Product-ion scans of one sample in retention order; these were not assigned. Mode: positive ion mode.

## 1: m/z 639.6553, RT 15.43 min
188.9594 (47), 268.2089 (16), 276.9600 (23), 337.1290 (62), 358.1156 (31), 358.9290 (70), 359.2522 (26), 380.0844 (17), 383.8342 (62), 409.1467 (20), 422.3676 (100), 439.2402 (18), 440.9593 (49), 454.0840 (36), 457.0948 (75), 464.1774 (26), 468.9871 (29), 539.6456 (16), 553.0212 (19), 560.9353 (87), 578.3142 (21), 593.2404 (21), 596.2417 (51), 597.2703 (16), 609.4590 (27), 620.3416 (47), 622.7725 (49), 624.3342 (42)

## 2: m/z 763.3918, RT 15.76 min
414.1505 (10), 564.0886 (5), 664.2507 (4), 681.3580 (40), 681.9487 (36), 682.3847 (100), 682.8702 (6), 683.3399 (38), 684.3339 (7)

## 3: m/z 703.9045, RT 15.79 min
218.8037 (13), 232.0219 (8), 262.9010 (17), 264.1155 (18), 270.7095 (16), 361.1467 (12), 366.0529 (13), 409.0529 (7), 418.9345 (56), 419.9560 (17), 432.9326 (9), 435.9905 (15), 477.0104 (12), 494.0535 (9), 568.6940 (8), 569.1631 (100), 570.1189 (22), 570.6213 (7), 571.1780 (7), 575.2343 (31), 583.1481 (8), 591.2317 (10), 593.2350 (24), 621.2853 (18), 635.3650 (10), 657.4600 (9), 660.4290 (13), 685.0544 (12)

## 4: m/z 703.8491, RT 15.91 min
231.8657 (62), 309.0841 (30), 363.9881 (100), 366.0210 (12), 418.8971 (52), 420.0483 (7), 431.2398 (13), 435.1364 (4), 437.2094 (24), 477.1769 (16), 485.3034 (19), 495.0827 (14), 529.1155 (53), 570.2704 (22), 591.0839 (30), 591.5239 (21), 592.3345 (26), 617.4906 (60), 620.1155 (28), 620.5247 (28), 622.3966 (38), 629.2402 (39), 644.4922 (37), 657.3055 (29), 659.1781 (60), 667.1431 (9), 687.3651 (16), 702.3370 (56)

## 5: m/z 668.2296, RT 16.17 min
328.0531 (5), 586.2587 (40), 586.5056 (13), 587.2983 (100), 587.9919 (5), 588.3666 (30), 589.3177 (9), 590.2445 (4), 623.3257 (7)

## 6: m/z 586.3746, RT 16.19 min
420.1203 (4), 427.0345 (4), 474.1090 (86), 475.1435 (53), 530.2614 (100), 531.2303 (12), 567.3030 (6)

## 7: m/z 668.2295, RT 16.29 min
196.9597 (28), 308.7979 (6), 330.9280 (38), 390.8970 (23), 419.0128 (77), 420.0529 (14), 436.0174 (5), 481.0488 (6), 508.9589 (17), 525.1151 (5), 535.1106 (6), 554.2416 (7), 557.1287 (20), 582.8345 (40), 586.3817 (15), 586.9687 (28), 587.2740 (100), 588.2721 (18), 589.3967 (39), 597.1438 (4), 615.1473 (36), 621.1732 (5), 621.6469 (16), 623.1768 (13), 641.5225 (83), 651.3040 (21), 651.5255 (33)

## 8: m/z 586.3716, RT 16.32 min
301.9273 (21), 321.3654 (30), 327.1784 (25), 330.8343 (33), 370.2402 (20), 370.7436 (39), 371.0342 (53), 378.2050 (6), 472.2728 (22), 474.0360 (67), 474.2147 (20), 475.0561 (22), 479.2707 (10), 497.0842 (46), 504.7712 (27), 507.0600 (30), 524.0872 (50), 525.2701 (14), 530.1644 (78), 530.3292 (69), 531.2883 (100), 567.2710 (10), 584.2983 (5)

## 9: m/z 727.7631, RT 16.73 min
347.0784 (6), 403.1102 (5), 656.2524 (7), 671.3915 (8), 699.3855 (100), 700.4276 (47), 701.3867 (11)

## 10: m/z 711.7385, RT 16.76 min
318.9662 (7), 347.0523 (29), 403.0528 (6), 643.4288 (9), 666.1469 (5), 683.4160 (100), 684.0580 (4), 684.4989 (26), 685.4391 (20), 693.3131 (5)

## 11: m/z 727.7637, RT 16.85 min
297.0841 (7), 297.8967 (5), 346.7769 (6), 348.0219 (5), 382.9909 (9), 403.0823 (6), 403.3105 (6), 403.9910 (6), 447.0761 (9), 462.0178 (8), 471.0842 (5), 473.1799 (5), 497.1785 (5), 645.2461 (8), 645.8170 (12), 647.2117 (11), 657.5527 (4), 668.3965 (5), 671.3296 (9), 672.6490 (5), 683.1197 (5), 699.3795 (100), 699.7413 (8), 700.4606 (56), 701.0860 (4), 701.4764 (19), 711.4241 (8), 726.1468 (20)

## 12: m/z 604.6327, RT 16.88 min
423.9741 (22), 439.9491 (9), 506.0407 (11), 522.0223 (59), 523.0560 (49), 524.0491 (37), 541.9241 (14), 542.4007 (15), 542.8492 (21), 543.2134 (8), 543.7031 (9), 544.1666 (33), 544.6647 (17), 545.0205 (27), 545.4835 (21), 546.0138 (12), 546.4886 (23), 546.9877 (11), 547.4247 (10), 547.7682 (10), 548.0140 (13), 548.4014 (10), 550.1732 (12), 601.9961 (14), 602.2697 (32), 602.7808 (100), 603.1260 (36), 604.6381 (24)

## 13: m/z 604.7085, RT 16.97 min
506.0192 (10), 522.1106 (38), 523.0825 (37), 523.9554 (28), 541.0410 (10), 541.9564 (10), 542.2041 (8), 542.5602 (9), 543.0388 (17), 543.4958 (17), 543.9298 (19), 544.2756 (10), 545.4858 (10), 546.1877 (17), 546.6271 (17), 547.3378 (15), 547.9744 (10), 550.0760 (17), 551.4900 (8), 553.9270 (9), 563.4395 (8), 564.5016 (9), 581.5447 (8), 582.0449 (13), 602.1249 (17), 602.5248 (63), 602.8418 (100), 603.0273 (12)

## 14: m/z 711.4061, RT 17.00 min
209.9274 (9), 221.0214 (7), 339.0531 (65), 353.0526 (25), 372.0841 (24), 404.9282 (15), 430.9587 (15), 444.0841 (17), 463.0838 (29), 562.4464 (17), 597.2719 (17), 603.3344 (27), 625.1157 (30), 626.7710 (7), 629.0930 (49), 630.8330 (41), 631.1268 (10), 643.4667 (38), 644.5824 (10), 665.7731 (9), 667.3046 (24), 675.2417 (20), 683.3785 (100), 685.7667 (10), 695.3657 (24), 696.1472 (38), 704.0351 (15), 709.4750 (58)

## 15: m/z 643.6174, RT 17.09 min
190.9866 (9), 205.2091 (29), 305.0837 (15), 335.0219 (39), 339.1158 (98), 340.0488 (8), 355.9894 (20), 357.9907 (60), 361.1275 (68), 379.1780 (89), 453.2389 (27), 464.2095 (52), 474.9597 (25), 477.1148 (16), 496.9592 (87), 506.3655 (90), 521.3658 (100), 559.7437 (16), 560.4298 (68), 561.1466 (56), 583.4881 (17), 599.2744 (18), 600.6764 (27), 602.9595 (68), 606.4907 (55), 609.6154 (42), 621.4581 (16), 625.2714 (18)

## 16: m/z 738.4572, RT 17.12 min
259.1174 (28), 260.2114 (4), 276.1112 (36), 277.1177 (11), 278.0534 (5), 294.1840 (7), 300.1555 (6), 372.9905 (6), 474.2456 (10), 481.0531 (6), 538.4292 (7), 542.3657 (7), 558.3726 (100), 558.5386 (16), 558.9353 (4), 559.2209 (13), 559.4421 (15), 560.3581 (40), 561.4451 (15), 575.4247 (6), 576.4426 (40), 577.3594 (11), 655.0413 (5), 655.2563 (13), 655.8624 (5), 656.9318 (6), 657.4060 (6), 675.2612 (5)

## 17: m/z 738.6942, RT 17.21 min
258.9783 (13), 259.1861 (4), 260.0716 (8), 276.1047 (50), 300.1982 (13), 324.8969 (7), 396.1403 (9), 457.1163 (4), 546.2853 (5), 558.4500 (100), 559.3966 (41), 560.3665 (28), 561.5409 (10), 576.3534 (54), 576.5004 (8), 577.2776 (5), 577.5376 (11), 655.3171 (7), 692.2933 (7)

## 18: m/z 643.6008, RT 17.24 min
214.8917 (6), 318.1468 (24), 345.9900 (9), 360.9643 (57), 415.0605 (35), 463.1465 (39), 469.0845 (100), 522.2601 (14), 559.4908 (23), 559.9902 (23), 562.5859 (29), 572.0200 (33), 578.9916 (30), 583.1464 (22), 617.5520 (21), 622.5552 (73), 626.4871 (8)

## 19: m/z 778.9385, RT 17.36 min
301.0220 (19), 310.0848 (17), 313.0536 (43), 382.8974 (37), 496.2922 (100), 579.4282 (15), 589.3661 (15), 595.7723 (12), 599.3655 (37), 600.7767 (33), 616.0854 (22), 616.4126 (21), 617.3030 (39), 617.4974 (20), 667.3950 (22), 679.3342 (24), 684.3979 (22), 701.5235 (27), 719.0536 (24), 724.0849 (39), 728.3973 (41), 730.8384 (41), 732.4198 (15), 742.4577 (12), 760.5983 (33), 760.8477 (23), 762.6086 (15), 766.8976 (27)

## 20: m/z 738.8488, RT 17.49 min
259.1212 (20), 261.2093 (9), 276.0605 (27), 277.0963 (16), 294.1008 (14), 300.1259 (19), 356.2098 (6), 396.1482 (16), 456.9491 (6), 481.0532 (11), 547.3969 (9), 557.3907 (7), 558.3563 (100), 558.5171 (35), 559.3352 (36), 559.4781 (9), 560.4860 (47), 561.4415 (7), 562.3690 (13), 576.1879 (39), 576.4312 (12), 577.3392 (12), 578.3275 (6), 611.7098 (7), 657.8672 (10), 695.9280 (10), 701.2722 (8), 719.2799 (8)

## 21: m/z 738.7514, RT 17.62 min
236.1154 (28), 259.0530 (28), 261.1151 (13), 276.0822 (100), 276.2077 (17), 277.1465 (19), 294.1398 (19), 300.0549 (37), 338.3344 (18), 346.9908 (17), 354.3969 (12), 380.2406 (18), 396.1155 (10), 454.9043 (25), 539.3236 (19), 544.4604 (20), 558.3101 (69), 558.5259 (50), 559.2935 (28), 560.4896 (54), 575.5532 (11), 576.3708 (46), 577.3656 (23), 599.3053 (28), 656.3672 (10), 666.6788 (40), 687.2722 (17), 710.9600 (12)

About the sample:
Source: Fungi
MS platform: amaZon X
Preparation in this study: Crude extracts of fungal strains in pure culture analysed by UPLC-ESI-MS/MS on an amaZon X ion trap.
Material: crude extract of pure fungal culture
Method: UPLC-ESI-MS/MS, amaZon X
Setting: root endosphere isolate
Dataset: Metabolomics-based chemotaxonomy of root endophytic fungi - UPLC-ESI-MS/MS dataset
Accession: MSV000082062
